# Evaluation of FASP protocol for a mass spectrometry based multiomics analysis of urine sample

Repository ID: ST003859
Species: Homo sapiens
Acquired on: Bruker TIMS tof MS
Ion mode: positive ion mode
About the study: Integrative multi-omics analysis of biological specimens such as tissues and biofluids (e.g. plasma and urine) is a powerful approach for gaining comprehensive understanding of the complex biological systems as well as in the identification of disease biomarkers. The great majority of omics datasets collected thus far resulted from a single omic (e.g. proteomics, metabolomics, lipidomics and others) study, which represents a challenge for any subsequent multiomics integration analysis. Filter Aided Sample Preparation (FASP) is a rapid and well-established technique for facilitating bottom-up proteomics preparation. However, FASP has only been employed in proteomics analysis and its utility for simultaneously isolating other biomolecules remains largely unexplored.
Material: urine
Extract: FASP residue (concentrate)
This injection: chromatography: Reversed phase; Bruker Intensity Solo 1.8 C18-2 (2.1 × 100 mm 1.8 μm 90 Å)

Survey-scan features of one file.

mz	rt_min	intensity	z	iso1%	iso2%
553.1870	6.93	2.3e3	1	41	-
247.1265	6.93	2.1e3	-	-	-
148.0789	6.94	5.6e3	-	-	-
421.1660	6.94	4.8e3	-	-	-
202.0855	6.94	4.5e3	-	-	-
399.1845	6.94	2.8e3	1	28	-
232.1897	6.95	7.0e3	1	13	-
655.8726	6.95	2.8e3	2	54	-
480.1851	6.95	2.6e3	-	-	-
214.1793	6.95	2.5e3	-	-	-
304.2106	6.96	3.7e3	1	25	-
46.0650	6.96	3.4e3	-	-	-
130.3712	6.97	8.5e3	-	-	-
582.1388	6.97	2.3e3	-	-	-
567.1745	6.98	4.9e3	1	30	-
84.0553	6.98	4.9e3	-	-	-
60.0806	6.98	3.1e3	-	-	-
102.0738	6.98	2.6e3	-	-	-
322.1644	6.99	4.9e3	1	29	-
303.0729	7.00	1.0e4	1	16	10
270.0738	7.00	3.9e3	-	-	-
86.0962	7.01	1.0e4	-	-	-
279.1693	7.01	5.3e3	-	-	-
482.1220	7.01	2.8e3	-	-	-
498.0938	7.01	2.3e3	1	23	36
289.1383	7.02	7.3e3	-	-	-
318.2263	7.02	6.5e3	1	21	-
311.1203	7.02	4.3e3	1	19	-
132.1014	7.02	2.7e3	-	-	-
271.1274	7.02	2.2e3	-	-	-
884.5035	7.03	9.6e3	2	101	-
290.1413	7.03	2.9e3	-	-	-
640.2840	7.04	9.4e3	1	34	21
330.1168	7.04	5.0e3	1	22	-
226.1068	7.04	4.8e3	1	15	-
590.0051	7.04	4.1e3	3	119	-
317.1693	7.04	3.4e3	-	-	-
309.1800	7.04	2.9e3	-	-	-
389.2150	7.04	2.8e3	1	31	-
347.1623	7.04	2.3e3	-	-	-
328.2105	7.05	1.2e4	1	20	-
81.0333	7.05	1.1e4	1	7	-
576.1268	7.05	1.1e4	1	37	11
162.0542	7.05	7.8e3	1	12	-
275.1048	7.05	7.5e3	-	-	-
807.1083	7.05	6.1e3	2	69	-
74.0148	7.05	4.2e3	-	-	-
806.8587	7.05	4.1e3	2	145	-
227.0814	7.05	2.2e3	-	-	-
177.1630	7.05	2.1e3	-	-	-
116.0700	7.06	9.3e3	1	10	-
421.1090	7.06	9.1e3	1	21	-
399.1268	7.06	8.8e3	1	24	-
626.2685	7.06	8.7e3	1	40	-
180.4436	7.06	7.9e3	-	-	-
416.1536	7.06	7.4e3	1	29	-
397.0692	7.06	6.3e3	1	25	-
65.0020	7.06	5.7e3	-	-	-
154.0857	7.06	4.3e3	-	-	-
362.0833	7.06	3.7e3	1	21	-
70.0648	7.06	3.3e3	-	-	-
401.1398	7.06	2.4e3	-	-	-
152.0700	7.07	6.8e3	-	-	-
413.0407	7.07	6.3e3	1	20	24
383.0809	7.07	6.0e3	-	-	-
280.1204	7.07	4.3e3	-	-	-
349.1385	7.07	3.7e3	1	28	-
257.1273	7.07	3.7e3	1	30	-
591.0921	7.07	3.3e3	-	-	-
381.1098	7.07	3.2e3	-	-	-
55.0177	7.07	2.8e3	-	-	-
560.1496	7.07	2.7e3	1	52	36
134.0597	7.07	2.6e3	-	-	-
356.0966	7.07	2.4e3	-	-	-
272.0921	7.07	2.3e3	-	-	-
449.1611	7.07	2.1e3	-	-	-
459.2784	7.07	8.2e3	1	25	-
371.1432	7.07	5.4e3	-	-	-
381.0802	7.07	3.7e3	-	-	-
138.0907	7.07	3.4e3	-	-	-
412.0342	7.07	3.2e3	-	-	-
481.2603	7.08	8.7e3	1	29	-
328.1857	7.08	5.6e3	1	21	-
164.0699	7.08	4.2e3	-	-	-
281.0985	7.08	2.4e3	-	-	-
339.1030	7.08	2.1e3	-	-	-
283.1143	7.09	7.8e3	-	-	-
251.1380	7.09	7.6e3	1	23	-
309.1409	7.09	5.2e3	1	26	-
394.2073	7.09	4.4e3	-	-	-
452.1560	7.09	3.1e3	1	23	-
676.3451	7.09	2.5e3	3	147	-
320.1283	7.10	5.3e3	1	19	-
457.1121	7.10	4.7e3	1	26	-
891.1820	7.10	2.4e3	-	-	-
213.1113	7.11	8.9e3	1	14	-
465.1923	7.11	4.5e3	-	-	-
336.1560	7.11	3.0e3	-	-	-
277.1161	7.11	2.9e3	-	-	-
60.0806	7.11	2.7e3	-	-	-
771.4143	7.12	8.0e3	2	68	-
85.0283	7.12	4.2e3	-	-	-
330.1802	7.12	3.6e3	-	-	-
616.2227	7.12	3.3e3	1	40	-
329.1048	7.12	2.9e3	-	-	-
148.1116	7.12	2.6e3	-	-	-
342.1160	7.12	2.4e3	-	-	-
259.0739	7.12	2.3e3	-	-	-
287.1592	7.12	2.3e3	-	-	-
335.1946	7.12	2.2e3	-	-	-
297.1435	7.13	4.5e3	-	-	-
241.0882	7.13	3.3e3	-	-	-
460.2374	7.14	7.6e3	1	24	-
470.2186	7.14	4.2e3	1	34	-
191.1171	7.14	3.4e3	-	-	-
219.1120	7.15	1.1e4	-	-	-
175.1223	7.15	6.3e3	1	15	-
301.0840	7.15	5.7e3	1	21	-
195.0644	7.15	5.2e3	-	-	-
193.0852	7.15	4.4e3	-	-	-
953.1258	7.15	4.3e3	-	-	-
379.2101	7.15	4.2e3	1	30	-
516.2059	7.15	4.1e3	1	31	-
197.1274	7.15	4.0e3	-	-	-
371.0956	7.15	3.2e3	1	22	-
348.2368	7.15	2.6e3	-	-	-
261.1233	7.15	2.5e3	-	-	-
233.1272	7.15	2.4e3	-	-	-
396.1668	7.15	2.3e3	-	-	-
318.1802	7.15	2.2e3	-	-	-
237.1224	7.16	1.2e4	1	20	6
192.1013	7.16	3.3e3	-	-	-
514.2628	7.16	2.8e3	-	-	-
714.8463	7.16	2.1e3	2	55	-
391.0988	7.16	2.1e3	-	-	-
274.0676	7.17	7.4e3	1	15	-
952.4576	7.17	3.3e3	3	153	-
490.2839	7.17	2.5e3	-	-	-
296.1847	7.17	2.4e3	-	-	-
237.0739	7.17	2.2e3	-	-	-
663.3170	7.18	4.5e3	1	40	-
303.1538	7.18	3.1e3	-	-	-
953.4615	7.18	2.9e3	-	-	-
183.0647	7.18	2.7e3	-	-	-
270.1694	7.18	2.2e3	-	-	-
61.0075	7.18	2.1e3	-	-	-
89.0384	7.19	7.1e3	-	-	-
145.0278	7.19	5.9e3	-	-	-
63.0227	7.19	3.9e3	-	-	-
425.1769	7.19	3.5e3	-	-	-
461.2997	7.19	2.8e3	1	39	-
456.2216	7.19	2.6e3	1	33	31
419.2004	7.19	2.4e3	-	-	-
637.3307	7.20	4.4e3	-	-	-
197.1168	7.20	3.7e3	-	-	-
372.2366	7.20	3.2e3	-	-	-
340.2108	7.20	2.7e3	-	-	-
360.2116	7.20	2.7e3	-	-	-
357.1166	7.20	2.3e3	-	-	-
429.1712	7.20	2.2e3	-	-	-
86.9895	7.20	2.1e3	-	-	-
468.1484	7.21	8.0e3	-	-	-
373.1481	7.21	4.6e3	1	25	-
403.1944	7.21	4.3e3	1	24	-
247.0996	7.21	3.1e3	-	-	-
149.0590	7.21	2.6e3	-	-	-
294.1690	7.21	2.4e3	-	-	-
296.1480	7.22	1.1e4	1	25	-
380.1803	7.22	6.2e3	1	26	-
503.3047	7.22	6.0e3	1	39	-
227.1631	7.22	4.7e3	1	23	-
209.1528	7.22	4.1e3	-	-	-
463.1769	7.22	2.7e3	1	33	26
787.8706	7.22	2.6e3	-	-	-
114.0657	7.22	2.5e3	-	-	-
810.3894	7.22	2.4e3	-	-	-
1012.4850	7.22	2.3e3	2	75	-
1050.1586	7.22	2.2e3	-	-	-
369.0804	7.23	3.3e3	-	-	-
306.1720	7.23	3.3e3	1	22	-
1049.8242	7.23	3.0e3	1	29	-
525.2862	7.24	8.8e3	1	26	-
261.1324	7.24	5.4e3	-	-	-
1166.9953	7.24	3.5e3	2	100	-
787.6201	7.24	2.7e3	2	61	-
183.1010	7.24	2.6e3	-	-	-
260.1849	7.25	7.1e3	1	17	-
778.3323	7.25	5.2e3	3	126	-
269.1354	7.25	3.3e3	-	-	-
292.1014	7.25	2.9e3	-	-	-
388.2316	7.26	6.4e3	1	24	-
207.1010	7.26	3.2e3	-	-	-
258.1227	7.26	3.1e3	-	-	-
175.0861	7.26	2.6e3	-	-	-
259.1066	7.27	3.9e3	-	-	-
290.1950	7.27	2.5e3	-	-	-
427.2164	7.27	2.4e3	-	-	-
158.0595	7.28	7.3e3	1	16	-
211.1435	7.28	6.1e3	-	-	-
450.2014	7.28	5.1e3	-	-	-
251.1843	7.28	3.1e3	-	-	-
285.1152	7.28	2.6e3	-	-	-
354.2266	7.28	2.5e3	-	-	-
491.2411	7.28	2.5e3	-	-	-
195.1123	7.28	2.3e3	-	-	-
762.9377	7.29	1.0e4	2	81	-
302.1411	7.29	8.4e3	1	23	-
182.0806	7.29	5.4e3	-	-	-
298.1636	7.29	4.0e3	-	-	-
327.1133	7.29	3.9e3	1	34	-
444.2404	7.29	2.4e3	-	-	-
315.2268	7.29	2.2e3	-	-	-
418.2783	7.29	2.1e3	-	-	-
220.0599	7.30	8.0e3	1	21	-
374.2526	7.30	5.7e3	1	30	-
241.0969	7.30	3.5e3	-	-	-
385.1587	7.30	2.4e3	1	32	-
79.0541	7.31	4.9e3	-	-	-
107.0488	7.31	3.5e3	-	-	-
504.2635	7.31	3.1e3	1	26	-
204.0631	7.31	2.8e3	-	-	-
286.1175	7.32	9.7e3	-	-	-
129.0654	7.32	8.5e3	-	-	-
147.0760	7.33	7.9e3	-	-	-
466.2244	7.34	1.1e4	1	33	10
149.0227	7.34	2.9e3	-	-	-
170.0442	7.35	6.5e3	-	-	-
431.0959	7.35	5.5e3	-	-	-
366.1533	7.35	5.1e3	1	20	-
167.1062	7.35	2.7e3	-	-	-
283.1250	7.36	9.5e3	-	-	-
244.1174	7.36	4.0e3	1	27	-
452.1482	7.36	2.8e3	-	-	-
393.1392	7.37	5.0e3	1	28	-
239.0885	7.37	4.7e3	-	-	-
547.3307	7.37	4.4e3	1	31	-
236.0914	7.37	3.5e3	-	-	-
203.1269	7.37	2.9e3	-	-	-
333.1167	7.37	2.6e3	-	-	-
362.1698	7.38	1.2e4	1	29	7
327.1581	7.38	1.1e4	1	27	-
360.2118	7.38	7.3e3	1	19	-
350.0862	7.38	6.2e3	1	19	-
569.3125	7.38	5.4e3	1	30	-
345.1687	7.38	3.1e3	1	38	-
395.1546	7.38	3.0e3	-	-	-
157.0854	7.38	2.8e3	-	-	-
384.1281	7.38	2.6e3	-	-	-
329.1735	7.39	1.1e4	-	-	-
496.1798	7.39	8.8e3	1	31	-
228.1226	7.39	3.9e3	-	-	-
561.1919	7.39	3.1e3	1	48	-
121.0278	7.39	2.8e3	-	-	-
444.2336	7.39	2.5e3	1	42	-
556.2367	7.39	2.2e3	-	-	-
441.1378	7.40	3.2e3	1	43	-
229.1178	7.40	2.7e3	-	-	-
265.9802	7.40	2.5e3	-	-	-
149.0957	7.40	2.5e3	-	-	-
328.2107	7.41	1.0e4	-	-	-
209.1278	7.41	5.3e3	-	-	-
353.2067	7.41	4.3e3	1	18	-
295.1319	7.41	2.7e3	-	-	-
267.9779	7.41	2.5e3	-	-	-
336.1904	7.41	2.4e3	-	-	-
137.0590	7.41	2.1e3	-	-	-
878.4802	7.41	1.1e4	2	93	-
162.0544	7.41	7.7e3	-	-	-
301.1206	7.41	5.4e3	1	19	15
585.9892	7.41	4.2e3	3	68	-
227.1381	7.41	3.7e3	-	-	-
338.1952	7.41	3.7e3	1	27	-
255.1331	7.41	3.4e3	-	-	-
181.1330	7.41	3.2e3	-	-	-
453.1841	7.41	3.1e3	1	34	23
405.1723	7.41	2.7e3	-	-	-
539.2101	7.41	2.3e3	1	47	-
360.0678	7.42	7.6e3	1	21	-
423.1969	7.42	7.1e3	1	33	-
65.0384	7.42	2.3e3	-	-	-
252.1585	7.42	2.2e3	-	-	-
445.1782	7.42	2.2e3	-	-	-
216.1589	7.43	3.2e3	-	-	-
529.2639	7.43	3.1e3	1	38	-
338.0857	7.43	2.4e3	-	-	-
237.1222	7.43	2.2e3	-	-	-
352.2106	7.44	4.7e3	-	-	-
212.1467	7.44	4.2e3	-	-	-
196.0599	7.44	3.9e3	-	-	-
416.2631	7.44	2.8e3	-	-	-
330.1766	7.44	2.7e3	-	-	-
523.2159	7.45	4.1e3	1	35	-
323.1226	7.45	2.9e3	-	-	-
138.0906	7.45	2.2e3	-	-	-
70.0650	7.46	5.8e3	-	-	-
256.1897	7.46	3.6e3	-	-	-
89.0385	7.46	2.7e3	-	-	-
277.1532	7.46	2.7e3	-	-	-
391.0987	7.46	2.5e3	-	-	-
76.0392	7.46	2.4e3	-	-	-
114.0655	7.46	2.4e3	-	-	-
238.1796	7.46	2.3e3	-	-	-
475.2783	7.47	3.9e3	3	67	-
195.0644	7.47	3.4e3	-	-	-
371.0958	7.47	3.3e3	1	29	-
369.1506	7.47	2.6e3	-	-	-
806.4539	7.47	2.3e3	2	103	-
298.1639	7.47	2.3e3	-	-	-
360.2364	7.47	2.2e3	-	-	-
229.0488	7.48	1.2e4	1	14	-
996.7866	7.48	5.9e3	3	149	-
382.1183	7.48	3.6e3	-	-	-
361.1384	7.49	8.5e3	1	23	-
414.2011	7.49	4.8e3	1	28	-
609.3861	7.49	2.3e3	-	-	-
213.1116	7.50	5.5e3	-	-	-
304.1566	7.50	4.9e3	-	-	-
482.1643	7.50	2.3e3	-	-	-
243.1695	7.50	2.3e3	-	-	-
281.1122	7.51	5.5e3	-	-	-
369.1167	7.51	3.9e3	-	-	-
468.2401	7.51	3.4e3	1	24	-
613.3392	7.51	3.4e3	1	34	-
591.3565	7.51	2.5e3	-	-	-
144.0436	7.51	2.3e3	-	-	-
331.1526	7.51	2.1e3	-	-	-
608.3828	7.52	8.1e3	-	-	-
360.2117	7.52	5.9e3	-	-	-
182.0805	7.52	3.6e3	-	-	-
225.1588	7.53	5.4e3	-	-	-
612.2453	7.53	3.2e3	-	-	-
368.2059	7.53	3.2e3	-	-	-
505.2924	7.53	2.3e3	-	-	-
388.2680	7.54	2.7e3	1	29	-
559.2734	7.54	2.5e3	1	36	-
316.1536	7.54	2.5e3	-	-	-
411.1256	7.54	2.2e3	-	-	-
384.2732	7.54	2.2e3	-	-	-
433.1114	7.55	6.8e3	-	-	-
405.0802	7.55	5.4e3	-	-	-
331.1013	7.55	2.6e3	-	-	-
342.2013	7.56	4.6e3	1	23	-
277.1164	7.56	3.3e3	-	-	-
751.8635	7.56	2.9e3	-	-	-
107.0487	7.56	2.2e3	-	-	-
227.1744	7.57	7.2e3	-	-	-
387.1247	7.57	4.3e3	-	-	-
239.1383	7.57	3.9e3	-	-	-
238.1068	7.57	3.9e3	-	-	-
205.0854	7.57	3.1e3	-	-	-
220.1361	7.57	2.5e3	-	-	-
180.1014	7.57	2.2e3	-	-	-
121.0643	7.58	4.9e3	-	-	-
1001.4811	7.58	3.6e3	3	137	-
446.1462	7.58	2.5e3	-	-	-
237.1842	7.58	2.4e3	-	-	-
288.0832	7.59	8.7e3	1	21	-
194.0652	7.59	5.7e3	-	-	-
203.0696	7.59	4.7e3	-	-	-
135.0434	7.59	3.6e3	-	-	-
354.2262	7.59	3.0e3	1	27	-
175.0746	7.59	2.8e3	-	-	-
751.6125	7.59	2.7e3	2	84	-
248.0909	7.60	4.2e3	-	-	-
257.0804	7.60	3.6e3	-	-	-
237.0723	7.60	3.2e3	-	-	-
210.0757	7.60	2.4e3	-	-	-
350.0861	7.61	6.6e3	1	20	-
652.4088	7.61	4.2e3	1	39	-
1023.4419	7.61	3.3e3	3	154	-
192.1013	7.61	2.3e3	-	-	-
857.7301	7.62	8.5e3	3	134	-
174.0544	7.62	4.7e3	-	-	-
474.2503	7.62	3.8e3	1	40	-
358.2212	7.63	7.1e3	1	30	-
305.1848	7.63	5.0e3	1	27	-
441.1379	7.63	4.3e3	-	-	-
46.0651	7.63	2.8e3	-	-	-
102.0546	7.63	2.5e3	-	-	-
235.0956	7.63	2.3e3	-	-	-
74.0599	7.63	2.3e3	-	-	-
352.6391	7.63	2.3e3	-	-	-
369.2369	7.64	9.5e3	1	26	-
302.1222	7.64	6.7e3	1	21	-
231.0644	7.64	6.2e3	-	-	-
560.2513	7.64	5.9e3	2	63	-
458.2548	7.64	5.7e3	1	31	-
318.2264	7.64	4.0e3	1	32	-
334.0910	7.64	3.6e3	-	-	-
173.0590	7.64	3.4e3	-	-	-
220.0965	7.64	3.1e3	-	-	-
426.2039	7.64	2.7e3	-	-	-
338.2313	7.64	2.7e3	-	-	-
213.0539	7.65	1.0e4	1	19	-
148.0599	7.65	6.4e3	-	-	-
199.0208	7.65	5.8e3	-	-	-
755.9300	7.65	5.7e3	2	100	-
704.2726	7.65	3.8e3	1	43	-
387.1999	7.65	3.5e3	1	33	-
84.0443	7.65	3.5e3	-	-	-
